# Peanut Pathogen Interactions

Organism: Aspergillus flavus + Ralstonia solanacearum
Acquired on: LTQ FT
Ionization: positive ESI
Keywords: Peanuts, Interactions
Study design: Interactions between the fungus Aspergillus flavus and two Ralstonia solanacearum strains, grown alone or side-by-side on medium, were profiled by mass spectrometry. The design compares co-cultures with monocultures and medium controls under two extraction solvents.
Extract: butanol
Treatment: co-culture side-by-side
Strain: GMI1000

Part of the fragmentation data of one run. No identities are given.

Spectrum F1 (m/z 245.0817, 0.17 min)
83.900 (11)  86.058 (13)  93.013 (13)  113.068 (29)  120.158 (29)  132.946 (9)  147.026 (17)  163.078 (21)  171.136 (63)  177.187 (10)  181.229 (11)  187.099 (12)  198.917 (20)  214.977 (7)  217.116 (100)  227.176 (42)  228.235 (25)  229.136 (11)

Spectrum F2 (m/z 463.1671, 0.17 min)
180.985 (5)  184.965 (6)  241.074 (100)  245.033 (84)  301.076 (5)  337.133 (5)  343.183 (5)  389.174 (5)  390.216 (4)  403.104 (4)  416.241 (5)  417.130 (7)  418.215 (8)  419.247 (7)  426.398 (4)  427.240 (4)  444.209 (27)  445.190 (38)

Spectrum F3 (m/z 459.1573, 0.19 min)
296.173 (11)  339.103 (10)  369.089 (10)  383.112 (11)  384.146 (11)  385.142 (11)  386.256 (9)  398.344 (12)  399.134 (13)  412.170 (19)  413.150 (25)  414.259 (18)  415.194 (19)  422.198 (13)  423.155 (12)  440.196 (100)  441.134 (85)  449.462 (11)

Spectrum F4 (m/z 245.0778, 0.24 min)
85.976 (64)  119.919 (19)  126.954 (21)  128.942 (6)  140.154 (5)  144.972 (19)  147.103 (16)  170.825 (22)  175.039 (14)  183.102 (24)  199.094 (22)  209.026 (12)  214.131 (13)  217.088 (100)  226.053 (10)  227.085 (74)  228.085 (34)  245.080 (17)

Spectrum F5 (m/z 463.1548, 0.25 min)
181.041 (5)  241.003 (100)  245.101 (83)  301.184 (5)  337.100 (10)  343.216 (5)  347.122 (5)  350.083 (4)  403.105 (7)  416.158 (8)  417.064 (13)  418.134 (8)  419.179 (9)  427.190 (8)  435.165 (5)  444.191 (29)  445.161 (62)  446.089 (8)

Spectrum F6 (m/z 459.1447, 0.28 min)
296.074 (11)  327.077 (10)  328.066 (9)  347.065 (8)  383.180 (10)  385.164 (9)  390.985 (13)  399.050 (17)  412.137 (18)  413.088 (26)  414.189 (14)  415.112 (14)  417.238 (10)  422.248 (12)  423.186 (12)  440.181 (80)  441.120 (100)  442.198 (10)

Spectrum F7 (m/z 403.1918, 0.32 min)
180.983 (93)  198.942 (11)  249.001 (15)  267.039 (39)  288.132 (18)  313.067 (11)  328.906 (48)  334.885 (15)  343.081 (22)  357.103 (31)  359.125 (19)  367.133 (18)  374.961 (53)  384.342 (55)  385.155 (100)  386.151 (18)  386.960 (16)  388.042 (15)

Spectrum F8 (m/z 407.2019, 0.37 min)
168.020 (8)  211.912 (71)  229.892 (7)  281.113 (11)  294.089 (11)  333.099 (9)  338.932 (11)  345.091 (9)  346.964 (44)  349.141 (15)  351.138 (23)  360.955 (40)  363.097 (22)  371.104 (9)  375.254 (7)  388.479 (35)  389.142 (100)  390.069 (10)

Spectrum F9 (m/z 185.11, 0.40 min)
66.920 (5)  69.913 (20)  82.950 (5)  98.926 (6)  111.946 (64)  114.050 (7)  114.875 (8)  122.943 (48)  124.830 (8)  128.876 (8)  138.954 (14)  143.159 (16)  167.102 (69)  168.175 (100)  176.033 (9)

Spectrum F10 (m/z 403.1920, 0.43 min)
180.990 (97)  222.844 (15)  249.042 (13)  267.065 (65)  288.167 (14)  313.053 (12)  328.991 (44)  335.012 (20)  343.073 (25)  356.408 (13)  357.078 (41)  359.120 (19)  367.102 (22)  373.064 (12)  374.960 (52)  384.390 (50)  385.158 (100)  386.151 (15)

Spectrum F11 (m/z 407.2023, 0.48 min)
167.900 (6)  211.990 (44)  281.201 (6)  294.071 (8)  317.130 (7)  333.128 (7)  339.022 (12)  345.012 (6)  346.925 (55)  349.143 (12)  351.091 (18)  361.052 (32)  363.128 (19)  371.085 (9)  378.882 (8)  388.412 (21)  389.102 (100)  390.071 (8)

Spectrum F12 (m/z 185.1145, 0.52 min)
58.049 (23)  69.977 (12)  83.014 (9)  84.005 (7)  104.962 (4)  112.036 (26)  123.008 (30)  140.149 (8)  155.095 (25)  156.197 (17)  157.047 (60)  166.851 (80)  168.057 (100)  170.137 (4)  175.994 (35)

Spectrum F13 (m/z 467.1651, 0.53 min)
245.097 (100)  249.020 (3)  287.064 (3)  305.109 (4)  347.045 (5)  377.210 (4)  398.228 (6)  407.092 (8)  420.236 (3)  421.103 (6)  422.198 (3)  423.274 (3)  430.289 (2)  431.144 (3)  435.195 (2)  448.151 (15)  449.159 (26)  450.293 (3)

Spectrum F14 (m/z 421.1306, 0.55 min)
146.934 (15)  202.892 (6)  220.969 (5)  259.040 (4)  301.189 (2)  308.070 (3)  321.105 (100)  347.131 (5)  349.133 (2)  353.033 (2)  361.065 (2)  374.094 (2)  375.100 (5)  376.220 (2)  377.170 (4)  402.301 (8)  403.191 (11)  411.484 (2)

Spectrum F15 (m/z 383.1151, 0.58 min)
232.939 (25)  268.277 (8)  275.092 (12)  293.202 (8)  299.191 (13)  309.097 (12)  311.147 (10)  315.046 (14)  321.127 (9)  323.218 (18)  327.167 (10)  337.106 (25)  339.096 (25)  351.178 (8)  355.048 (28)  365.141 (100)  366.176 (22)  367.379 (10)

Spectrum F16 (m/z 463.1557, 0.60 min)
241.036 (14)  301.049 (10)  337.161 (10)  345.007 (17)  349.208 (15)  375.122 (10)  389.153 (11)  403.093 (18)  417.075 (22)  418.082 (18)  419.164 (30)  420.134 (12)  425.155 (10)  427.140 (12)  435.132 (10)  445.162 (100)  446.134 (70)  447.223 (13)

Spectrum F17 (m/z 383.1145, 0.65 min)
164.839 (13)  232.907 (24)  268.082 (10)  275.119 (10)  292.893 (9)  297.217 (9)  299.120 (13)  309.073 (13)  311.081 (16)  314.967 (15)  323.140 (26)  327.116 (12)  337.130 (28)  339.101 (21)  355.103 (26)  364.345 (29)  365.089 (100)  366.198 (24)

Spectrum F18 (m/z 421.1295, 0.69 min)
146.844 (15)  203.009 (8)  221.073 (6)  259.134 (4)  308.104 (3)  321.120 (100)  347.110 (5)  349.196 (3)  360.101 (2)  361.091 (3)  374.226 (2)  375.107 (4)  376.164 (3)  377.167 (5)  393.011 (2)  402.293 (7)  403.175 (13)  404.065 (2)

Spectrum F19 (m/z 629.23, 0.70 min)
467.192 (5)  508.237 (4)  509.106 (9)  541.279 (5)  565.130 (4)  567.213 (4)  568.146 (7)  569.131 (13)  570.323 (7)  582.134 (6)  583.078 (5)  584.279 (9)  585.192 (7)  591.436 (7)  592.406 (15)  593.380 (6)  609.929 (12)  610.867 (100)

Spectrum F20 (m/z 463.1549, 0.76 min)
241.101 (11)  329.086 (12)  337.181 (12)  345.031 (11)  345.979 (11)  349.174 (13)  403.116 (18)  417.128 (23)  418.129 (14)  419.192 (32)  420.192 (14)  425.192 (10)  427.208 (15)  431.159 (10)  435.189 (12)  445.152 (100)  446.133 (63)  447.166 (15)

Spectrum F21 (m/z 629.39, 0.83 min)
442.195 (8)  466.130 (6)  467.131 (7)  487.111 (9)  508.442 (6)  509.117 (9)  540.196 (7)  568.498 (9)  569.202 (13)  570.258 (8)  583.055 (9)  584.283 (17)  585.282 (9)  591.324 (11)  592.351 (24)  593.290 (9)  610.245 (37)  611.033 (100)

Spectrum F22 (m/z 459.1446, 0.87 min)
287.145 (18)  309.002 (15)  329.182 (14)  359.102 (15)  383.178 (16)  386.181 (21)  399.097 (15)  400.088 (16)  413.280 (35)  414.147 (32)  415.133 (37)  416.172 (20)  417.148 (34)  423.173 (15)  441.154 (100)  442.160 (86)  443.181 (17)  450.858 (14)

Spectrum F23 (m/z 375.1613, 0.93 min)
236.118 (18)  285.224 (20)  291.215 (23)  300.184 (21)  301.114 (14)  306.943 (14)  314.248 (52)  315.157 (23)  317.221 (14)  318.190 (34)  329.109 (24)  330.231 (19)  331.130 (56)  347.167 (21)  356.350 (54)  357.112 (100)  358.162 (24)  359.167 (42)

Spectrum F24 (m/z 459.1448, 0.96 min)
287.142 (13)  309.065 (16)  359.123 (13)  371.163 (20)  383.202 (13)  386.139 (14)  391.097 (13)  399.137 (17)  400.047 (19)  413.187 (26)  414.138 (37)  415.194 (31)  416.132 (16)  417.220 (26)  423.144 (13)  441.141 (100)  442.119 (83)  443.112 (14)

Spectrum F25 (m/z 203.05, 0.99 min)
88.040 (2)  99.002 (3)  100.103 (2)  106.927 (3)  116.113 (1)  116.838 (2)  128.111 (1)  129.073 (3)  132.882 (2)  134.949 (3)  142.951 (25)  145.100 (2)  157.069 (23)  158.971 (2)  160.952 (2)  171.220 (2)  175.067 (3)  185.033 (100)

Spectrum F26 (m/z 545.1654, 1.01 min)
455.190 (15)  456.265 (17)  457.237 (22)  471.193 (11)  477.068 (11)  484.039 (12)  485.016 (15)  499.167 (10)  500.214 (21)  501.206 (11)  503.333 (60)  507.300 (59)  508.272 (100)  509.268 (16)  515.305 (10)  526.198 (95)  527.151 (87)  528.285 (16)

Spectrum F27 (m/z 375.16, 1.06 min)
261.115 (16)  291.226 (30)  307.046 (15)  313.332 (16)  314.152 (39)  315.071 (22)  317.103 (13)  318.187 (29)  319.179 (14)  328.799 (22)  330.078 (25)  331.203 (55)  346.990 (18)  356.288 (32)  357.136 (100)  358.229 (22)  359.290 (26)  360.278 (21)

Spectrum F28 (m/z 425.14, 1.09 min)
206.981 (7)  267.021 (5)  293.050 (5)  310.100 (6)  335.025 (10)  347.089 (6)  351.086 (6)  356.959 (12)  365.047 (100)  367.088 (11)  378.145 (8)  379.034 (15)  380.160 (6)  381.119 (8)  387.030 (6)  389.124 (7)  406.323 (32)  407.149 (42)

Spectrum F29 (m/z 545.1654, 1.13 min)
375.277 (11)  376.342 (10)  425.072 (15)  456.209 (23)  457.209 (12)  476.898 (13)  484.812 (20)  486.918 (11)  498.491 (12)  500.265 (18)  501.188 (12)  503.310 (43)  507.250 (51)  508.275 (100)  509.217 (15)  526.211 (83)  527.100 (58)  528.103 (11)

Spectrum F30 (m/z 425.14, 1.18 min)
206.928 (9)  267.030 (6)  288.833 (5)  310.098 (9)  335.162 (9)  346.957 (5)  351.040 (5)  356.957 (15)  365.097 (100)  367.088 (10)  378.303 (8)  379.063 (13)  380.192 (5)  381.151 (6)  387.078 (7)  389.267 (6)  406.178 (20)  407.112 (47)

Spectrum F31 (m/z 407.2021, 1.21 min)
185.915 (15)  211.974 (15)  266.069 (12)  267.112 (23)  293.113 (9)  294.065 (12)  334.228 (9)  340.081 (11)  348.024 (18)  349.134 (14)  350.244 (12)  362.084 (17)  364.099 (17)  376.144 (9)  380.158 (11)  389.467 (35)  390.127 (100)  391.017 (13)

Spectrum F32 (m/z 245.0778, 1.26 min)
106.028 (7)  129.009 (20)  133.067 (14)  156.071 (9)  157.042 (10)  171.198 (7)  181.967 (8)  184.010 (9)  185.829 (8)  187.080 (17)  202.119 (11)  203.249 (13)  211.233 (16)  217.169 (32)  218.082 (52)  227.262 (67)  228.141 (100)  229.046 (25)

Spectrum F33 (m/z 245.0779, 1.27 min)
105.962 (13)  119.971 (12)  126.013 (16)  129.061 (20)  142.135 (9)  160.143 (10)  172.091 (14)  183.164 (13)  185.154 (19)  200.230 (16)  202.195 (23)  203.791 (16)  216.081 (10)  217.085 (17)  218.161 (35)  228.056 (100)  229.093 (35)  232.089 (11)

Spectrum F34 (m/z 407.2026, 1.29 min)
186.000 (17)  212.052 (15)  213.069 (11)  266.135 (9)  267.008 (27)  289.002 (9)  293.127 (9)  318.062 (9)  347.995 (22)  349.161 (10)  350.069 (11)  362.184 (16)  364.084 (17)  372.133 (10)  380.136 (12)  389.442 (32)  390.135 (100)  391.210 (14)

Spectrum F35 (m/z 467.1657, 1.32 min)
245.016 (53)  303.070 (8)  305.215 (28)  347.002 (19)  348.048 (10)  355.237 (7)  393.240 (8)  399.145 (8)  407.008 (30)  408.119 (9)  411.122 (11)  421.146 (14)  422.072 (12)  423.188 (14)  435.304 (11)  437.227 (8)  449.169 (100)  450.164 (48)

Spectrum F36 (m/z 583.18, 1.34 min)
421.224 (15)  454.230 (9)  463.203 (14)  470.348 (11)  495.309 (25)  507.341 (14)  509.099 (10)  522.443 (11)  523.121 (12)  525.266 (27)  537.142 (14)  538.271 (24)  539.242 (18)  547.215 (100)  564.206 (69)  565.127 (55)  566.151 (9)  573.568 (9)

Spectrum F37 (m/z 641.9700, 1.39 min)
479.070 (13)  499.050 (12)  521.002 (13)  523.204 (10)  525.286 (18)  540.067 (18)  553.263 (13)  580.521 (11)  581.174 (30)  582.030 (10)  583.116 (14)  595.316 (36)  597.219 (29)  598.207 (10)  605.417 (33)  623.150 (100)  624.161 (35)  625.206 (23)

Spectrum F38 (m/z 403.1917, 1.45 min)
140.101 (15)  180.921 (32)  181.991 (18)  264.287 (32)  284.989 (15)  288.070 (11)  303.003 (10)  330.133 (17)  331.170 (12)  335.985 (11)  344.053 (24)  357.141 (17)  358.081 (21)  360.224 (19)  376.044 (31)  385.377 (52)  386.155 (100)  387.131 (15)

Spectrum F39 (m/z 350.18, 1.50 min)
139.990 (12)  186.959 (11)  188.034 (11)  210.155 (27)  230.149 (25)  249.083 (13)  252.115 (12)  276.230 (22)  288.187 (16)  293.213 (53)  303.330 (13)  304.130 (11)  305.133 (54)  306.029 (31)  314.047 (15)  320.786 (12)  331.151 (82)  332.125 (100)

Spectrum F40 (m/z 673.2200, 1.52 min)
347.076 (24)  348.091 (21)  509.127 (40)  510.150 (100)  511.261 (22)  531.151 (13)  553.038 (14)  585.225 (14)  612.086 (16)  612.926 (18)  614.314 (22)  628.296 (23)  629.263 (16)  635.288 (25)  636.292 (45)  637.252 (17)  654.400 (97)  655.468 (53)

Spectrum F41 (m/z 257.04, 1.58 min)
87.973 (19)  122.969 (9)  159.114 (5)  167.007 (6)  182.999 (6)  184.053 (10)  185.014 (9)  196.019 (10)  197.119 (36)  210.213 (6)  211.110 (10)  213.113 (6)  214.074 (12)  215.038 (10)  229.004 (12)  238.127 (30)  239.060 (100)  240.168 (27)

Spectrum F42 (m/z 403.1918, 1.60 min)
136.056 (25)  180.929 (19)  264.168 (16)  267.949 (11)  285.097 (15)  288.249 (13)  330.038 (13)  336.045 (21)  343.349 (12)  344.037 (29)  346.048 (11)  357.322 (14)  358.128 (27)  360.108 (17)  368.181 (13)  376.091 (18)  386.155 (100)  387.218 (17)

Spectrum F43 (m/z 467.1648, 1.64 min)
245.058 (83)  248.986 (9)  305.051 (23)  347.126 (17)  393.213 (8)  399.151 (9)  407.106 (26)  411.209 (8)  421.126 (16)  422.130 (11)  423.225 (16)  424.146 (9)  431.109 (10)  435.188 (13)  437.316 (12)  449.189 (100)  450.170 (44)  451.123 (10)

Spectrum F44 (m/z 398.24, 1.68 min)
209.907 (17)  236.103 (8)  282.139 (12)  285.062 (8)  307.310 (9)  313.206 (20)  315.187 (66)  324.117 (8)  329.921 (16)  338.167 (11)  340.217 (9)  352.160 (21)  354.214 (10)  380.045 (100)  381.107 (13)  382.270 (65)  383.205 (79)  389.446 (12)

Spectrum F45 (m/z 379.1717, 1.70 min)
210.119 (16)  211.092 (16)  217.076 (10)  293.194 (14)  294.166 (50)  295.179 (98)  302.157 (14)  303.167 (45)  304.207 (100)  311.097 (9)  319.063 (16)  332.277 (12)  335.171 (17)  346.336 (12)  347.207 (27)  351.025 (11)  360.221 (76)  361.067 (63)

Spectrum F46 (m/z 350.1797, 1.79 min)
140.047 (13)  188.041 (10)  210.205 (21)  230.116 (20)  236.163 (10)  237.071 (10)  249.123 (10)  251.164 (11)  276.185 (14)  288.158 (9)  293.151 (46)  304.130 (9)  305.143 (41)  306.152 (19)  322.118 (11)  331.153 (67)  332.104 (100)  333.125 (11)

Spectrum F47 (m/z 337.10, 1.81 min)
182.065 (46)  194.077 (19)  196.107 (33)  204.137 (14)  208.190 (12)  224.959 (12)  246.981 (13)  264.171 (9)  277.141 (15)  279.024 (10)  281.022 (8)  290.978 (26)  293.183 (16)  309.102 (13)  318.354 (37)  319.131 (100)  320.149 (24)  327.946 (13)

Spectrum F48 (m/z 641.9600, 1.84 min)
461.112 (11)  479.161 (16)  499.000 (15)  521.084 (18)  525.178 (17)  540.046 (18)  566.988 (14)  569.290 (12)  572.907 (23)  581.071 (36)  582.058 (14)  595.215 (54)  596.598 (11)  597.292 (40)  605.276 (30)  613.312 (11)  623.175 (100)  624.185 (35)

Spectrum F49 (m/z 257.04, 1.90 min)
87.952 (31)  182.046 (5)  183.155 (6)  184.155 (15)  185.059 (10)  196.079 (13)  197.063 (30)  210.115 (11)  211.089 (16)  212.989 (10)  214.170 (14)  215.096 (9)  224.005 (6)  226.850 (6)  229.013 (14)  238.173 (27)  239.012 (100)  240.172 (36)

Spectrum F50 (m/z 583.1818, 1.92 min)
420.144 (8)  421.187 (17)  453.168 (10)  463.112 (17)  481.282 (12)  495.303 (27)  507.269 (13)  514.882 (8)  522.263 (11)  523.225 (15)  525.254 (39)  536.135 (9)  538.202 (17)  539.291 (21)  546.418 (10)  547.262 (100)  564.270 (59)  565.223 (41)

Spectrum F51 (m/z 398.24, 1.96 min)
209.981 (9)  236.100 (8)  267.818 (11)  281.996 (17)  285.119 (10)  313.227 (17)  315.242 (52)  323.782 (11)  341.841 (12)  352.167 (19)  354.146 (10)  362.023 (11)  366.273 (13)  379.427 (17)  380.170 (100)  381.209 (9)  382.238 (68)  383.298 (91)

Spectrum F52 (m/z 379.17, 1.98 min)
210.027 (18)  211.076 (16)  217.143 (16)  293.100 (15)  294.150 (52)  295.137 (92)  302.277 (15)  303.165 (28)  304.162 (100)  310.843 (15)  319.062 (18)  332.163 (14)  333.094 (18)  335.130 (19)  347.336 (22)  351.063 (11)  360.268 (83)  361.154 (65)

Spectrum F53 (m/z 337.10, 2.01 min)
182.111 (38)  194.116 (15)  196.044 (48)  203.910 (21)  225.010 (16)  247.166 (11)  264.129 (12)  277.094 (20)  278.987 (12)  281.082 (11)  291.048 (26)  293.133 (20)  305.108 (8)  306.895 (11)  309.053 (26)  318.065 (32)  319.079 (100)  320.201 (11)

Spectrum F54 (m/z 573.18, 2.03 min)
233.067 (11)  381.172 (13)  385.148 (5)  408.216 (46)  409.081 (100)  410.098 (5)  451.096 (18)  474.215 (5)  512.414 (4)  513.167 (10)  526.283 (4)  528.321 (9)  529.345 (6)  537.218 (4)  544.216 (6)  554.191 (61)  555.173 (21)  556.043 (4)

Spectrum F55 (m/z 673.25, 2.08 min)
347.057 (31)  348.106 (26)  509.186 (44)  510.142 (100)  511.131 (29)  530.050 (18)  553.032 (25)  585.388 (16)  612.079 (17)  613.031 (20)  614.249 (16)  628.219 (26)  629.282 (19)  635.288 (25)  636.333 (48)  637.353 (21)  654.325 (71)  655.370 (72)

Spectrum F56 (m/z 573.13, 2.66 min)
233.097 (6)  381.078 (7)  408.064 (31)  409.051 (100)  409.973 (2)  451.092 (12)  452.108 (2)  453.068 (3)  459.201 (2)  512.243 (3)  513.133 (4)  526.338 (3)  528.280 (4)  529.205 (4)  544.320 (2)  554.166 (46)  555.166 (18)  556.062 (2)

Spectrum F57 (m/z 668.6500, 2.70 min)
419.335 (11)  429.183 (10)  507.227 (16)  527.201 (100)  549.128 (15)  551.230 (10)  608.270 (11)  609.239 (12)  622.065 (14)  623.309 (16)  624.219 (15)  625.242 (14)  633.332 (9)  635.320 (64)  636.397 (25)  649.410 (40)  650.252 (65)  651.229 (29)

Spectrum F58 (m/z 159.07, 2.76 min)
56.892 (20)  90.887 (2)  98.879 (100)  102.867 (12)  116.840 (44)

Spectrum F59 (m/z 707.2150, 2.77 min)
419.216 (15)  463.310 (17)  507.322 (92)  547.323 (15)  591.455 (22)  619.413 (18)  646.698 (18)  647.447 (19)  649.331 (14)  661.325 (41)  662.328 (17)  663.292 (47)  664.412 (44)  665.386 (23)  675.397 (29)  679.322 (13)  688.429 (100)  689.243 (100)

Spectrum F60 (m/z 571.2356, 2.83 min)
222.139 (2)  250.100 (3)  380.218 (4)  385.195 (1)  408.053 (100)  429.146 (1)  510.145 (2)  525.104 (2)  526.335 (3)  527.309 (2)  535.216 (2)  540.560 (2)  542.216 (5)  543.282 (2)  552.378 (12)  553.164 (25)  554.127 (8)  561.513 (2)

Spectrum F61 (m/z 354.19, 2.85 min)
148.926 (10)  176.926 (9)  177.966 (7)  242.192 (8)  263.219 (7)  272.018 (5)  279.060 (6)  280.035 (9)  283.100 (9)  306.935 (8)  308.018 (13)  309.065 (8)  310.146 (11)  325.148 (6)  326.133 (5)  336.118 (100)  337.152 (9)  344.377 (5)

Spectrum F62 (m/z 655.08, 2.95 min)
474.085 (7)  509.153 (8)  510.150 (20)  523.143 (7)  535.035 (11)  539.255 (7)  569.032 (8)  592.169 (8)  594.221 (8)  595.176 (20)  597.250 (7)  608.116 (11)  609.221 (7)  610.237 (15)  611.284 (14)  618.113 (8)  636.293 (100)  637.306 (31)

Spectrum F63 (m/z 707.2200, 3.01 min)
507.269 (58)  547.422 (12)  548.413 (11)  587.480 (11)  591.245 (26)  619.138 (17)  645.387 (11)  647.316 (29)  650.312 (11)  661.387 (30)  662.308 (23)  663.268 (32)  664.410 (42)  665.375 (19)  670.989 (11)  675.357 (27)  688.290 (63)  689.183 (100)

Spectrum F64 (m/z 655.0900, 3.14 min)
492.117 (7)  509.252 (9)  510.246 (16)  534.105 (6)  535.025 (9)  569.166 (7)  594.052 (11)  595.155 (18)  596.362 (7)  608.130 (11)  610.273 (17)  611.275 (11)  618.114 (6)  618.939 (6)  625.238 (6)  636.368 (100)  637.339 (23)  645.028 (6)

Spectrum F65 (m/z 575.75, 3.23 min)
293.114 (19)  354.188 (13)  375.313 (41)  395.126 (28)  413.124 (19)  427.122 (17)  431.103 (45)  445.221 (29)  455.100 (68)  506.840 (14)  515.037 (69)  529.144 (19)  530.125 (21)  531.243 (26)  533.320 (93)  557.118 (100)  558.111 (45)  560.137 (54)

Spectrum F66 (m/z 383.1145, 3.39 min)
249.010 (18)  272.285 (13)  282.762 (12)  309.042 (26)  310.087 (11)  315.993 (16)  322.090 (11)  324.098 (19)  327.250 (12)  337.390 (11)  338.161 (56)  339.250 (13)  340.157 (16)  347.891 (15)  356.061 (20)  365.387 (61)  366.157 (100)  367.148 (17)

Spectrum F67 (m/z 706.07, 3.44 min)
425.192 (17)  451.128 (25)  503.247 (9)  547.230 (30)  558.175 (8)  563.214 (13)  591.291 (8)  599.214 (16)  603.300 (8)  605.441 (8)  637.583 (9)  645.571 (17)  661.275 (27)  662.270 (12)  663.394 (100)  664.423 (21)  687.254 (83)  688.243 (28)

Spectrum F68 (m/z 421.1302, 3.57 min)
202.899 (8)  221.004 (6)  259.044 (2)  308.148 (3)  321.093 (100)  322.137 (14)  347.174 (4)  348.229 (2)  349.148 (2)  353.738 (2)  361.187 (2)  375.139 (3)  376.160 (5)  377.141 (3)  378.131 (3)  403.192 (8)  404.098 (11)  405.135 (2)

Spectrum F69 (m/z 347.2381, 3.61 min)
140.107 (4)  185.020 (94)  202.983 (7)  233.141 (2)  261.224 (9)  273.168 (2)  275.120 (4)  279.054 (5)  286.264 (2)  287.013 (15)  291.095 (3)  300.952 (8)  303.086 (8)  311.101 (4)  317.145 (5)  319.049 (7)  329.064 (100)  330.225 (9)

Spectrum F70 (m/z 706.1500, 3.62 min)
425.179 (27)  451.133 (36)  544.266 (11)  547.327 (33)  563.205 (13)  591.074 (11)  599.253 (27)  603.262 (11)  617.346 (13)  631.264 (16)  659.421 (12)  660.653 (11)  661.358 (36)  663.394 (100)  664.404 (42)  669.787 (11)  687.251 (86)  688.415 (61)

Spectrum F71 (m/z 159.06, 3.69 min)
90.910 (4)  98.884 (100)  102.853 (10)  116.914 (44)

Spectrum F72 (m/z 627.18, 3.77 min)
437.218 (11)  464.255 (9)  506.514 (10)  507.165 (24)  514.279 (13)  539.328 (35)  555.209 (10)  566.188 (16)  566.978 (15)  569.306 (37)  580.065 (9)  582.202 (25)  583.302 (17)  590.588 (15)  591.329 (100)  592.424 (9)  608.154 (72)  609.186 (62)

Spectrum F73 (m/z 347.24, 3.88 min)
140.120 (11)  184.979 (66)  203.081 (6)  208.074 (3)  261.038 (9)  274.938 (4)  278.996 (4)  286.986 (17)  289.118 (6)  290.869 (6)  301.187 (8)  303.100 (9)  311.078 (4)  315.104 (3)  317.001 (5)  319.037 (12)  329.088 (100)  330.121 (9)

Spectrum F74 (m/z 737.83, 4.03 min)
505.254 (7)  551.325 (13)  591.314 (8)  595.251 (6)  617.060 (12)  622.454 (7)  635.257 (9)  677.216 (26)  679.440 (18)  691.179 (10)  692.415 (7)  693.283 (17)  694.369 (6)  695.556 (6)  701.152 (9)  705.366 (7)  719.270 (100)  720.331 (32)
